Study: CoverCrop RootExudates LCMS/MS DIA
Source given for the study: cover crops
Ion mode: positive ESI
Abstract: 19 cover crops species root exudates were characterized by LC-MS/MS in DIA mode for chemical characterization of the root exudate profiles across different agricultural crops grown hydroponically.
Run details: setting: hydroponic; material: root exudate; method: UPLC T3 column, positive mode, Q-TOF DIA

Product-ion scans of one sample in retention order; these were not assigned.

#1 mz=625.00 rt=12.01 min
'619.377': 100
'620.380': 43
'284.295': 28
'605.405': 17
'427.340': 17
'201.046': 16
'471.365': 15
'279.094': 14
'621.385': 12
'341.305': 11

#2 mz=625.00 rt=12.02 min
'619.376': 100
'284.296': 43
'620.380': 42
'605.405': 15
'279.094': 14
'201.047': 13
'621.386': 12
'341.305': 10
'427.339': 9
'285.297': 9

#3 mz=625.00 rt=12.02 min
'619.377': 100
'284.296': 63
'620.380': 43
'605.405': 15
'285.298': 13
'201.047': 12
'279.093': 12
'621.384': 11
'341.305': 9
'583.393': 9

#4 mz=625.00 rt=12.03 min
'619.377': 100
'284.295': 94
'620.381': 41
'285.298': 19
'605.406': 18
'201.047': 14
'279.094': 14
'621.385': 12
'583.392': 11
'605.907': 9

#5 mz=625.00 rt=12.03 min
'284.296': 100
'619.378': 68
'620.381': 27
'285.299': 19
'605.406': 18
'583.392': 14
'201.047': 13
'504.346': 12
'279.094': 12
'605.907': 11

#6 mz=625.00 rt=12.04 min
'284.296': 100
'619.378': 47
'504.346': 23
'583.392': 21
'605.405': 19
'285.299': 19
'620.381': 19
'279.094': 13
'201.047': 13
'605.907': 13

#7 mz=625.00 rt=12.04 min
'284.296': 100
'504.346': 40
'583.392': 32
'619.379': 32
'605.406': 27
'279.094': 18
'201.047': 18
'285.298': 18
'583.893': 18
'605.907': 17

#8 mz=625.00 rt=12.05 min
'284.295': 100
'504.345': 73
'583.392': 59
'605.404': 44
'583.893': 36
'279.094': 32
'201.047': 32
'281.190': 28
'605.907': 28
'619.382': 25

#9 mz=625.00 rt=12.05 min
'583.392': 100
'504.346': 86
'284.295': 69
'605.406': 63
'583.894': 58
'281.190': 46
'201.047': 41
'279.094': 41
'605.907': 36
'505.347': 29

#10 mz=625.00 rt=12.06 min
'583.391': 100
'583.894': 65
'504.345': 52
'605.405': 51
'281.191': 46
'201.047': 35
'279.094': 34
'573.354': 30
'605.907': 30
'284.296': 27

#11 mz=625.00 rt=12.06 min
'583.392': 100
'583.894': 58
'605.404': 44
'281.190': 38
'279.094': 29
'201.047': 28
'573.355': 27
'605.906': 27
'504.345': 26
'584.395': 25

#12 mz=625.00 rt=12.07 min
'583.392': 100
'583.894': 62
'605.405': 38
'279.094': 30
'281.191': 29
'201.046': 29
'558.680': 26
'605.907': 25
'584.395': 23
'559.014': 21

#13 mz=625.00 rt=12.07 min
'583.392': 100
'583.894': 63
'605.405': 32
'584.395': 24
'558.680': 22
'281.190': 21
'201.047': 20
'279.094': 20
'559.013': 19
'605.907': 19

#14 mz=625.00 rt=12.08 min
'583.392': 100
'583.894': 61
'605.405': 27
'584.395': 23
'279.094': 22
'201.047': 21
'544.006': 20
'558.679': 20
'559.014': 18
'605.907': 17

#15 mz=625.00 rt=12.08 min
'583.392': 100
'583.894': 61
'584.396': 22
'605.406': 22
'279.094': 18
'201.047': 17
'544.005': 17
'544.338': 17
'558.681': 15
'605.908': 12

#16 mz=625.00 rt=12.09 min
'583.392': 100
'583.894': 63
'584.395': 22
'605.405': 18
'544.004': 18
'201.047': 18
'279.094': 17
'529.329': 15
'544.339': 15
'529.662': 14

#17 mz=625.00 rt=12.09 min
'583.391': 100
'583.893': 63
'584.395': 23
'529.329': 18
'605.406': 16
'544.004': 15
'279.094': 15
'201.047': 15
'529.662': 14
'544.339': 13

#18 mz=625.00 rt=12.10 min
'583.392': 100
'583.894': 62
'584.395': 22
'529.329': 18
'605.405': 14
'529.663': 14
'279.094': 13
'514.654': 13
'201.047': 13
'544.003': 10

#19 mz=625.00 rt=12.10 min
'583.392': 100
'583.893': 62
'584.395': 23
'514.654': 16
'529.330': 14
'605.405': 12
'201.047': 12
'279.094': 12
'514.988': 11
'529.663': 10

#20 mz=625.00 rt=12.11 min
'583.392': 100
'583.894': 63
'584.396': 23
'514.653': 15
'201.047': 12
'514.987': 11
'279.094': 11
'529.329': 11
'133.087': 10
'605.405': 9

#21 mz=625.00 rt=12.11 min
'583.392': 100
'583.894': 63
'584.395': 23
'514.653': 13
'133.087': 11
'514.987': 11
'279.094': 11
'499.977': 10
'201.047': 10
'500.314': 9

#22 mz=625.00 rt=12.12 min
'583.392': 100
'583.894': 62
'584.395': 22
'133.086': 11
'499.979': 11
'514.654': 9
'201.047': 9
'500.313': 9
'279.094': 9
'605.406': 8

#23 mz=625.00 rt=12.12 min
'583.392': 100
'583.894': 63
'584.395': 22
'133.087': 12
'279.094': 11
'201.047': 11
'499.977': 10
'500.312': 8
'485.304': 7
'117.091': 7

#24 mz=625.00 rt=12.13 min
'583.392': 100
'583.893': 61
'584.395': 22
'133.086': 14
'201.047': 10
'279.094': 10
'499.979': 9
'485.302': 8
'500.313': 7
'177.112': 7

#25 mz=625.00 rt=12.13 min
'583.392': 100
'583.893': 64
'584.395': 23
'133.086': 14
'201.047': 11
'279.094': 11
'177.113': 8
'89.060': 8
'485.303': 7
'117.091': 7

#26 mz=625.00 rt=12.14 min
'583.392': 100
'583.894': 62
'584.395': 24
'133.086': 15
'201.047': 10
'279.094': 10
'89.060': 9
'522.598': 9
'177.113': 8
'417.253': 8

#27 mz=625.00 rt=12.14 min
'583.392': 100
'583.894': 61
'522.598': 41
'584.395': 24
'133.087': 17
'523.601': 15
'417.254': 12
'279.094': 11
'201.047': 11
'177.113': 10

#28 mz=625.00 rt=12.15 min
'522.598': 100
'583.391': 86
'583.893': 55
'523.601': 37
'584.395': 20
'133.087': 17
'417.254': 12
'201.047': 10
'89.060': 9
'177.113': 9

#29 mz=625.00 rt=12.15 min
'522.597': 100
'583.392': 45
'523.601': 38
'583.894': 28
'584.394': 10
'133.087': 9
'417.254': 6
'524.604': 6
'279.094': 6
'89.060': 5

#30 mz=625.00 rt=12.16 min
'522.598': 100
'523.601': 36
'583.392': 32
'583.894': 20
'584.394': 8
'606.395': 8
'133.087': 7
'524.604': 6
'606.897': 5
'89.060': 4

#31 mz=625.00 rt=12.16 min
'522.598': 100
'523.601': 37
'583.392': 28
'583.894': 18
'606.395': 14
'606.897': 9
'584.393': 8
'133.087': 7
'524.605': 6
'89.060': 4

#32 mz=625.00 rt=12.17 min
'522.598': 100
'523.602': 37
'606.395': 29
'583.392': 29
'606.897': 18
'583.894': 18
'584.391': 11
'133.087': 8
'607.397': 7
'524.604': 6

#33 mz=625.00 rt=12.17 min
'522.598': 100
'606.395': 60
'606.897': 39
'523.601': 36
'583.393': 34
'583.894': 21
'584.388': 19
'607.398': 14
'133.086': 11
'584.887': 10

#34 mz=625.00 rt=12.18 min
'606.395': 100
'522.598': 86
'606.897': 64
'583.392': 35
'584.385': 34
'523.602': 32
'607.398': 23
'583.894': 22
'584.885': 19
'133.086': 11

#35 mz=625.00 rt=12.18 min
'606.394': 100
'606.896': 66
'522.598': 52
'584.384': 45
'583.392': 26
'584.884': 25
'607.399': 25
'523.601': 19
'583.894': 16
'133.086': 9

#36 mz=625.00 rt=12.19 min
'606.395': 100
'606.896': 65
'584.383': 57
'584.884': 34
'522.598': 34
'607.398': 24
'583.392': 21
'583.894': 13
'523.601': 13
'585.385': 12

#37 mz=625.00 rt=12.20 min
'606.394': 100
'584.382': 81
'606.896': 64
'584.883': 49
'522.597': 27
'607.398': 24
'562.369': 22
'583.392': 19
'585.385': 17
'562.870': 13

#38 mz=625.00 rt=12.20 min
'584.382': 100
'606.395': 83
'584.884': 61
'606.897': 54
'562.369': 37
'562.870': 23
'585.385': 22
'522.598': 22
'607.398': 20
'583.392': 19

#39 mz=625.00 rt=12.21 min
'584.382': 100
'584.884': 61
'562.369': 54
'606.395': 54
'606.896': 35
'562.871': 33
'585.385': 20
'522.598': 17
'583.391': 17
'607.398': 14

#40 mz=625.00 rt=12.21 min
'584.382': 100
'562.368': 82
'584.884': 61
'562.870': 49
'606.395': 36
'540.355': 24
'606.897': 23
'585.385': 21
'563.372': 17
'583.392': 16

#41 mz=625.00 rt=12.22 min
'562.369': 100
'584.382': 81
'562.870': 61
'584.884': 49
'540.356': 41
'540.857': 23
'563.372': 21
'606.395': 20
'585.385': 17
'583.391': 16

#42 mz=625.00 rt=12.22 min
'562.368': 100
'540.355': 61
'562.870': 59
'584.382': 53
'540.857': 37
'584.884': 31
'563.371': 20
'583.392': 14
'518.342': 13
'366.280': 13

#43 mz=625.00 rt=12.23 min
'562.368': 100
'540.355': 96
'562.870': 58
'540.857': 54
'584.383': 36
'518.342': 27
'366.279': 21
'563.372': 21
'584.883': 20
'617.360': 18

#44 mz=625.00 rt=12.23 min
'540.355': 100
'562.369': 73
'540.857': 59
'518.343': 46
'562.870': 41
'518.844': 25
'366.279': 23
'541.358': 19
'584.385': 19
'242.248': 17

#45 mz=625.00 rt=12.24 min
'540.355': 100
'518.342': 68
'540.857': 58
'562.369': 46
'518.844': 36
'562.870': 26
'366.280': 23
'242.249': 21
'541.358': 19
'496.329': 14

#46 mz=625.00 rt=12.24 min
'540.355': 100
'518.342': 98
'540.857': 59
'518.844': 54
'562.368': 30
'496.329': 29
'242.248': 23
'366.279': 23
'541.359': 19
'562.870': 17

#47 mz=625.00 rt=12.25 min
'518.342': 100
'540.355': 62
'518.844': 55
'496.329': 44
'540.857': 36
'496.831': 23
'619.376': 23
'242.248': 17
'519.346': 17
'366.280': 14

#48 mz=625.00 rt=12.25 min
'518.342': 100
'496.330': 69
'518.844': 56
'540.355': 40
'619.376': 36
'496.832': 34
'540.856': 22
'519.346': 16
'620.380': 15
'474.316': 14

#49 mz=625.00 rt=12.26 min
'496.329': 100
'518.342': 92
'619.376': 63
'496.831': 56
'518.844': 51
'474.316': 31
'540.355': 26
'620.380': 26
'519.346': 17
'201.047': 17

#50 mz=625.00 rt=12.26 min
'496.329': 100
'619.377': 69
'518.343': 58
'496.831': 52
'474.316': 45
'518.844': 32
'620.380': 26
'474.818': 23
'201.047': 18
'279.094': 17

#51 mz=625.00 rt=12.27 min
'496.330': 100
'619.376': 76
'474.316': 65
'496.832': 51
'518.343': 36
'474.819': 34
'620.381': 29
'366.280': 25
'518.844': 20
'201.047': 20

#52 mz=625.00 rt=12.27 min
'474.316': 100
'496.329': 94
'619.377': 81
'474.819': 51
'496.831': 47
'366.280': 45
'620.381': 34
'279.094': 29
'201.047': 27
'452.303': 26

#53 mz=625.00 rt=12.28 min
'474.316': 100
'619.377': 64
'496.329': 62
'366.280': 60
'474.818': 52
'562.407': 47
'452.304': 41
'279.093': 36
'201.047': 36
'496.831': 29

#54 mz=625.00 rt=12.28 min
'474.316': 100
'562.408': 82
'366.279': 72
'452.302': 63
'474.819': 52
'279.094': 50
'619.377': 48
'201.047': 45
'496.329': 39
'452.805': 30

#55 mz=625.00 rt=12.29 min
'562.408': 100
'452.303': 77
'474.316': 77
'366.280': 70
'617.361': 57
'201.047': 51
'279.094': 51
'452.804': 38
'563.410': 36
'536.613': 36

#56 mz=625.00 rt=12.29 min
'562.408': 100
'617.361': 87
'452.303': 80
'279.094': 66
'201.047': 58
'474.316': 50
'366.280': 50
'536.614': 49
'618.364': 38
'612.412': 36

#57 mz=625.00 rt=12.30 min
'617.361': 100
'201.047': 72
'279.094': 71
'562.408': 68
'452.302': 52
'536.614': 48
'612.412': 41
'618.364': 40
'100.077': 33
'133.086': 33

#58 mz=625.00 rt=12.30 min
'617.361': 100
'201.047': 69
'279.094': 67
'612.412': 57
'536.613': 43
'618.366': 41
'452.302': 38
'562.408': 38
'133.087': 34
'100.076': 34

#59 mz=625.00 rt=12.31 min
'617.361': 100
'279.093': 90
'201.047': 90
'612.411': 88
'612.915': 59
'536.612': 51
'133.086': 43
'100.076': 43
'485.380': 41
'443.336': 38

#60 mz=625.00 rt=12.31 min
'612.412': 100
'279.093': 90
'201.047': 83
'617.361': 61
'612.915': 60
'100.076': 42
'485.381': 42
'133.086': 41
'124.087': 36
'536.613': 35

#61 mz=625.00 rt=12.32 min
'612.412': 100
'201.047': 72
'279.094': 71
'612.913': 61
'175.016': 35
'485.382': 34
'100.077': 32
'617.361': 30
'133.086': 30
'613.416': 29

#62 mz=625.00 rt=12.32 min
'612.412': 100
'279.094': 66
'201.047': 64
'612.915': 64
'175.016': 34
'133.086': 34
'613.416': 33
'485.380': 29
'100.076': 29
'443.335': 24

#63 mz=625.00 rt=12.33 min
'612.413': 100
'612.915': 64
'279.094': 48
'201.047': 47
'613.415': 33
'133.087': 31
'175.016': 26
'485.382': 25
'100.076': 22
'443.335': 21

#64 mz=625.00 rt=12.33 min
'612.413': 100
'612.914': 69
'279.094': 48
'201.047': 45
'613.414': 29
'133.087': 23
'485.381': 22
'100.076': 19
'443.336': 17
'175.016': 16

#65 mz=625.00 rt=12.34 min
'612.413': 100
'612.914': 66
'201.047': 40
'279.094': 39
'613.416': 28
'485.382': 22
'133.086': 21
'617.461': 18
'100.076': 17
'443.335': 14

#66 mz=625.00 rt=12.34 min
'612.413': 100
'612.915': 61
'201.047': 34
'279.094': 32
'617.461': 31
'613.416': 26
'485.382': 20
'133.086': 16
'100.076': 14
'124.088': 12

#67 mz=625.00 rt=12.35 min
'612.413': 100
'612.915': 66
'617.461': 51
'613.416': 27
'279.094': 27
'201.047': 24
'485.382': 19
'618.464': 17
'133.087': 16
'573.436': 12

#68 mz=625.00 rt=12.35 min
'612.413': 100
'617.461': 74
'612.915': 68
'613.417': 28
'201.047': 26
'618.464': 25
'279.094': 25
'573.434': 23
'485.381': 16
'133.087': 14

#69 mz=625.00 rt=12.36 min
'612.413': 100
'617.460': 86
'612.914': 65
'573.434': 37
'618.464': 31
'613.416': 25
'279.094': 22
'201.047': 21
'485.381': 16
'529.408': 14

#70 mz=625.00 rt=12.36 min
'612.412': 100
'617.461': 93
'612.915': 67
'573.434': 53
'618.464': 31
'613.416': 24
'529.408': 23
'201.047': 19
'279.094': 19
'485.381': 17

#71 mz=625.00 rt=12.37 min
'612.413': 100
'617.461': 86
'573.434': 71
'612.915': 65
'529.409': 37
'618.464': 27
'613.416': 23
'574.438': 23
'485.382': 21
'201.047': 17

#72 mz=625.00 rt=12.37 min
'612.412': 100
'573.434': 84
'612.915': 67
'617.460': 67
'529.408': 56
'485.381': 34
'613.416': 26
'574.437': 25
'618.463': 22
'530.411': 17

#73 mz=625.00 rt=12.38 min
'612.412': 100
'573.434': 82
'529.408': 75
'612.914': 66
'485.381': 52
'617.460': 44
'441.355': 28
'574.437': 26
'613.415': 25
'530.411': 22

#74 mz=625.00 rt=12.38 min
'612.413': 100
'529.408': 90
'485.382': 73
'573.434': 68
'612.915': 63
'441.355': 41
'530.411': 27
'613.417': 26
'617.460': 25
'397.329': 22

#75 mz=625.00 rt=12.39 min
'612.412': 100
'485.381': 99
'529.407': 96
'550.628': 90
'612.914': 66
'441.355': 65
'573.434': 53
'551.632': 36
'397.329': 32
'530.411': 28

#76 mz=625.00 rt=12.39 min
'550.629': 100
'551.632': 40
'485.382': 32
'529.408': 25
'612.412': 25
'441.355': 24
'612.914': 16
'397.329': 12
'573.433': 9
'486.385': 8

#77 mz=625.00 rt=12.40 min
'550.629': 100
'551.632': 36
'485.381': 23
'441.355': 19
'612.412': 14
'529.408': 13
'612.915': 9
'397.329': 9
'486.385': 6
'552.634': 5

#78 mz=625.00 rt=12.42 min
'550.629': 100
'551.632': 38
'552.636': 7
'471.237': 6
'612.413': 2
'472.240': 1
'397.203': 1
'553.639': 1
'441.353': 1

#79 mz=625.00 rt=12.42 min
'550.629': 100
'551.632': 39
'471.237': 7
'552.636': 7
'612.413': 2
'472.240': 1
'201.047': 1
'612.915': 1
'397.202': 1
'279.094': 1

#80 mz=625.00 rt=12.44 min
'550.629': 100
'551.632': 41
'471.237': 12
'552.635': 6
'612.413': 3
'472.241': 2
'612.915': 2
'201.047': 2
'279.094': 2
'397.200': 2

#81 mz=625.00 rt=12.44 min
'550.629': 100
'551.633': 39
'471.237': 12
'552.638': 7
'612.413': 5
'256.264': 4
'612.915': 3
'472.241': 2
'279.094': 2
'201.047': 2

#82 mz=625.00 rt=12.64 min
'256.264': 100
'355.070': 80
'338.342': 72
'371.101': 45
'279.094': 43
'201.047': 41
'617.360': 38
'550.629': 36
'267.000': 34
'356.071': 25

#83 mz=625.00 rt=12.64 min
'355.070': 100
'371.101': 62
'201.047': 47
'279.094': 46
'267.000': 43
'617.362': 41
'256.264': 40
'550.629': 37
'356.071': 33
'207.033': 32

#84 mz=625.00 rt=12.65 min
'355.070': 100
'371.102': 56
'279.094': 43
'267.000': 42
'201.047': 41
'550.630': 37
'617.361': 36
'356.071': 31
'281.052': 30
'207.033': 29

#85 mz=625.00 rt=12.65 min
'355.070': 100
'371.101': 59
'201.047': 47
'279.094': 43
'267.000': 41
'550.628': 38
'617.361': 31
'356.070': 30
'207.032': 28
'281.051': 28

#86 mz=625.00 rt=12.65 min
'355.071': 100
'371.101': 60
'201.046': 59
'279.093': 57
'578.660': 48
'550.629': 45
'267.000': 40
'356.071': 33
'281.052': 31
'100.076': 29

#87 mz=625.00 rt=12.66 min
'355.070': 100
'201.047': 95
'279.094': 93
'578.660': 87
'446.360': 71
'550.628': 63
'371.101': 54
'338.342': 51
'100.076': 47
'266.999': 41

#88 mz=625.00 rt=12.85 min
'620.410': 100
'620.912': 66
'133.086': 35
'621.414': 26
'89.060': 20
'177.112': 20
'312.326': 16
'188.103': 12
'166.090': 12
'144.077': 12

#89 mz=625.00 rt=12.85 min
'620.410': 100
'620.912': 68
'621.414': 26
'133.086': 19
'598.398': 15
'89.060': 12
'177.112': 11
'598.899': 9
'144.077': 8
'188.104': 7

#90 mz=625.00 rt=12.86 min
'620.410': 100
'620.912': 67
'621.413': 26
'598.397': 19
'133.086': 13
'598.898': 12
'89.060': 8
'177.112': 7
'621.915': 7
'166.090': 5

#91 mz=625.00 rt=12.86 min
'620.410': 100
'620.912': 69
'598.397': 28
'621.414': 26
'598.899': 18
'133.086': 10
'621.915': 7
'599.401': 6
'177.113': 6
'89.060': 6

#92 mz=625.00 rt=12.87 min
'620.409': 100
'620.911': 66
'598.397': 40
'598.899': 26
'621.414': 24
'599.401': 9
'133.086': 9
'621.914': 8
'576.385': 5
'89.060': 5

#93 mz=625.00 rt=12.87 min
'620.409': 100
'620.911': 61
'598.397': 46
'598.899': 30
'621.413': 26
'599.401': 11
'576.385': 8
'621.916': 7
'133.086': 6
'576.887': 5

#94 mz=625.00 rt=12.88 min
'620.410': 100
'598.397': 67
'620.912': 59
'598.899': 44
'621.412': 25
'576.384': 17
'599.401': 16
'576.886': 11
'133.086': 7
'621.915': 6

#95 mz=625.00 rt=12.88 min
'598.397': 100
'620.410': 82
'598.898': 66
'620.912': 54
'576.385': 39
'599.401': 29
'576.886': 23
'621.414': 20
'133.086': 9
'577.387': 9

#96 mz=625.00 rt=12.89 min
'598.397': 100
'598.898': 61
'576.384': 50
'620.410': 46
'576.886': 31
'620.912': 30
'599.400': 26
'577.387': 11
'621.413': 11
'554.371': 8

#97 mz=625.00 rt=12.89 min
'598.397': 100
'576.384': 84
'598.899': 66
'576.886': 53
'620.410': 32
'599.401': 24
'620.912': 20
'554.371': 19
'577.387': 19
'554.873': 11

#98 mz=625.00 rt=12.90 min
'576.384': 100
'598.397': 80
'576.886': 66
'598.899': 52
'554.371': 33
'577.388': 23
'554.873': 20
'599.401': 18
'620.409': 16
'620.912': 10

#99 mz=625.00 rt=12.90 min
'576.384': 100
'576.886': 65
'554.371': 52
'598.397': 51
'598.899': 32
'554.873': 31
'577.387': 23
'599.401': 12
'555.374': 10
'133.086': 8

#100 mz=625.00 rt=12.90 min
'576.384': 100
'554.371': 76
'576.886': 62
'554.872': 46
'598.397': 31
'577.387': 22
'598.899': 19
'555.374': 15
'532.358': 15
'133.086': 8
